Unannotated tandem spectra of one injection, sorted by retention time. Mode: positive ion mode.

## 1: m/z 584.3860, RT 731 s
<peak mz="584.3793" i="100"/>
<peak mz="581.3735" i="5"/>
<peak mz="582.4319" i="3"/>
<peak mz="362.2632" i="3"/>
<peak mz="311.1562" i="3"/>
<peak mz="369.3467" i="2"/>
<peak mz="582.4005" i="2"/>
<peak mz="209.1197" i="2"/>
<peak mz="393.9934" i="2"/>
<peak mz="179.1450" i="2"/>
<peak mz="558.8719" i="2"/>
<peak mz="385.8431" i="2"/>
<peak mz="561.3494" i="2"/>
<peak mz="144.1400" i="2"/>
<peak mz="226.9476" i="2"/>
<peak mz="270.9862" i="2"/>
<peak mz="510.3027" i="2"/>
<peak mz="548.4622" i="2"/>
<peak mz="575.5315" i="2"/>
<peak mz="553.4043" i="2"/>
<peak mz="265.1570" i="2"/>
<peak mz="312.9879" i="2"/>

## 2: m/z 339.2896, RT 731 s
<peak mz="339.2866" i="100"/>
<peak mz="199.1598" i="9"/>
<peak mz="213.1043" i="9"/>
<peak mz="337.1122" i="9"/>
<peak mz="271.9831" i="8"/>
<peak mz="135.0808" i="8"/>
<peak mz="321.2345" i="8"/>
<peak mz="184.8906" i="7"/>
<peak mz="323.2387" i="7"/>
<peak mz="287.1251" i="7"/>
<peak mz="251.2601" i="6"/>
<peak mz="254.9327" i="6"/>
<peak mz="185.8824" i="6"/>
<peak mz="329.2055" i="6"/>
<peak mz="303.3077" i="6"/>
<peak mz="199.0306" i="6"/>
<peak mz="337.2778" i="6"/>
<peak mz="221.8617" i="5"/>
<peak mz="266.1366" i="5"/>
<peak mz="336.7376" i="4"/>

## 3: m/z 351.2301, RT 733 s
<peak mz="351.2264" i="100"/>
<peak mz="309.2122" i="16"/>
<peak mz="349.1715" i="11"/>
<peak mz="311.2285" i="9"/>
<peak mz="335.2991" i="9"/>
<peak mz="293.1248" i="8"/>
<peak mz="315.2770" i="8"/>
<peak mz="310.9982" i="8"/>
<peak mz="129.0208" i="7"/>
<peak mz="329.2415" i="7"/>
<peak mz="199.1148" i="7"/>
<peak mz="296.8608" i="7"/>
<peak mz="246.9223" i="7"/>
<peak mz="293.1862" i="7"/>
<peak mz="327.2332" i="7"/>
<peak mz="182.1568" i="6"/>
<peak mz="331.2994" i="6"/>
<peak mz="349.2632" i="6"/>
<peak mz="183.1547" i="6"/>
<peak mz="216.9242" i="6"/>
<peak mz="155.0800" i="6"/>
<peak mz="182.0494" i="5"/>

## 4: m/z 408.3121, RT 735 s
<peak mz="250.1782" i="100"/>
<peak mz="221.1747" i="58"/>
<peak mz="266.1721" i="28"/>
<peak mz="236.1614" i="24"/>
<peak mz="251.1822" i="15"/>
<peak mz="362.3047" i="15"/>
<peak mz="178.1198" i="15"/>
<peak mz="406.2910" i="14"/>
<peak mz="206.1516" i="13"/>
<peak mz="164.1041" i="10"/>
<peak mz="222.1798" i="7"/>
<peak mz="220.1665" i="7"/>
<peak mz="248.1641" i="5"/>
<peak mz="363.3067" i="5"/>
<peak mz="192.1361" i="5"/>
<peak mz="237.1660" i="5"/>
<peak mz="150.0903" i="5"/>
<peak mz="108.0411" i="5"/>
<peak mz="179.1247" i="5"/>
<peak mz="267.1777" i="4"/>
<peak mz="278.2092" i="4"/>
<peak mz="136.0746" i="4"/>

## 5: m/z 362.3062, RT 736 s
<peak mz="362.3020" i="100"/>
<peak mz="264.2633" i="16"/>
<peak mz="239.2462" i="12"/>
<peak mz="246.9849" i="10"/>
<peak mz="226.9451" i="9"/>
<peak mz="189.0432" i="9"/>
<peak mz="277.0808" i="9"/>
<peak mz="360.1715" i="9"/>
<peak mz="297.1456" i="9"/>
<peak mz="280.2402" i="8"/>
<peak mz="118.9793" i="8"/>
<peak mz="243.0970" i="7"/>
<peak mz="330.2100" i="7"/>
<peak mz="299.1558" i="7"/>
<peak mz="327.2224" i="7"/>
<peak mz="322.3947" i="6"/>
<peak mz="360.7609" i="6"/>
<peak mz="324.3452" i="6"/>
<peak mz="356.4044" i="5"/>

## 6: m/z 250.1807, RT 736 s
<peak mz="250.1781" i="100"/>
<peak mz="210.1110" i="12"/>
<peak mz="190.9388" i="11"/>
<peak mz="238.9416" i="11"/>
<peak mz="208.9385" i="9"/>
<peak mz="236.1565" i="9"/>
<peak mz="177.0204" i="8"/>
<peak mz="195.0193" i="8"/>
<peak mz="167.9231" i="8"/>
<peak mz="169.0391" i="7"/>
<peak mz="184.0609" i="7"/>
<peak mz="209.1025" i="7"/>
<peak mz="165.0778" i="5"/>
<peak mz="245.9446" i="4"/>

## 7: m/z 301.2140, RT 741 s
<peak mz="301.2132" i="100"/>
<peak mz="258.2512" i="51"/>
<peak mz="257.2444" i="16"/>
<peak mz="276.2603" i="15"/>
<peak mz="240.2419" i="9"/>
<peak mz="275.2670" i="9"/>
<peak mz="174.0986" i="8"/>
<peak mz="299.1867" i="8"/>
<peak mz="97.1006" i="8"/>
<peak mz="109.0990" i="8"/>
<peak mz="96.0914" i="7"/>
<peak mz="111.1121" i="7"/>
<peak mz="121.1008" i="7"/>
<peak mz="196.9779" i="6"/>
<peak mz="259.2551" i="6"/>
<peak mz="105.0689" i="6"/>
<peak mz="239.2334" i="6"/>
<peak mz="281.2572" i="6"/>
<peak mz="148.0778" i="5"/>
<peak mz="194.1198" i="5"/>
<peak mz="277.2564" i="5"/>
<peak mz="246.2285" i="5"/>

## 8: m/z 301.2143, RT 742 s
<peak mz="301.2110" i="100"/>
<peak mz="258.2516" i="32"/>
<peak mz="259.2565" i="16"/>
<peak mz="239.2405" i="16"/>
<peak mz="214.1689" i="9"/>
<peak mz="232.9500" i="9"/>
<peak mz="196.1771" i="9"/>
<peak mz="79.9304" i="8"/>
<peak mz="126.1368" i="8"/>
<peak mz="285.2161" i="8"/>
<peak mz="140.1114" i="8"/>
<peak mz="240.2446" i="8"/>
<peak mz="121.1008" i="7"/>
<peak mz="127.8590" i="7"/>
<peak mz="108.0932" i="7"/>
<peak mz="166.1688" i="7"/>
<peak mz="241.2487" i="7"/>
<peak mz="263.0870" i="7"/>
<peak mz="276.2518" i="7"/>
<peak mz="139.1402" i="7"/>
<peak mz="284.1349" i="7"/>
<peak mz="299.0905" i="6"/>

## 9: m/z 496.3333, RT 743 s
<peak mz="494.5649" i="100"/>
<peak mz="496.3283" i="32"/>
<peak mz="217.1084" i="6"/>
<peak mz="242.2848" i="4"/>
<peak mz="493.3325" i="3"/>

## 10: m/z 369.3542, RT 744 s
<peak mz="369.3508" i="100"/>
<peak mz="147.1146" i="32"/>
<peak mz="301.2157" i="31"/>
<peak mz="179.1795" i="27"/>
<peak mz="201.1669" i="24"/>
<peak mz="161.1335" i="20"/>
<peak mz="228.1967" i="18"/>
<peak mz="135.1179" i="17"/>
<peak mz="347.2440" i="14"/>
<peak mz="144.1064" i="13"/>
<peak mz="145.1004" i="13"/>
<peak mz="119.0824" i="12"/>
<peak mz="288.2752" i="12"/>
<peak mz="110.1003" i="11"/>
<peak mz="113.9707" i="11"/>
<peak mz="257.2256" i="11"/>
<peak mz="246.2316" i="11"/>
<peak mz="184.0704" i="11"/>
<peak mz="274.2622" i="10"/>
<peak mz="302.1233" i="10"/>
<peak mz="260.9993" i="10"/>
<peak mz="169.1192" i="10"/>

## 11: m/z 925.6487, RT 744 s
<peak mz="925.6365" i="100"/>
<peak mz="301.2202" i="14"/>
<peak mz="250.1786" i="13"/>
<peak mz="536.5661" i="11"/>
<peak mz="302.2271" i="10"/>
<peak mz="314.1048" i="10"/>
<peak mz="488.2650" i="9"/>
<peak mz="866.0935" i="9"/>
<peak mz="353.2553" i="9"/>
<peak mz="251.1810" i="8"/>
<peak mz="494.5826" i="8"/>
<peak mz="228.1964" i="8"/>
<peak mz="283.2063" i="8"/>
<peak mz="408.2971" i="8"/>
<peak mz="538.3969" i="8"/>
<peak mz="607.2281" i="8"/>
<peak mz="695.5676" i="8"/>
<peak mz="536.4108" i="7"/>
<peak mz="308.1723" i="7"/>
<peak mz="537.4576" i="7"/>
<peak mz="587.2396" i="7"/>
<peak mz="409.3082" i="7"/>

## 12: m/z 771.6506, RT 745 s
<peak mz="244.1923" i="100"/>
<peak mz="228.1965" i="84"/>
<peak mz="173.1339" i="61"/>
<peak mz="184.0726" i="47"/>
<peak mz="193.1604" i="43"/>
<peak mz="163.1478" i="43"/>
<peak mz="211.1680" i="38"/>
<peak mz="226.1789" i="35"/>
<peak mz="175.1483" i="34"/>
<peak mz="229.1854" i="32"/>
<peak mz="209.1527" i="28"/>
<peak mz="109.1010" i="27"/>
<peak mz="192.1451" i="26"/>
<peak mz="227.1838" i="26"/>
<peak mz="135.1162" i="25"/>
<peak mz="209.1744" i="24"/>
<peak mz="131.0838" i="24"/>
<peak mz="387.2751" i="22"/>
<peak mz="383.3123" i="21"/>
<peak mz="409.3112" i="20"/>
<peak mz="187.1407" i="18"/>
<peak mz="208.1708" i="17"/>

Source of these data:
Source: Veillonella oral taxon 158
Instrument: maXis
Sample: material: biofilm extract
Dataset: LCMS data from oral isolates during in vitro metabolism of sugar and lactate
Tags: oral bacteria
MassIVE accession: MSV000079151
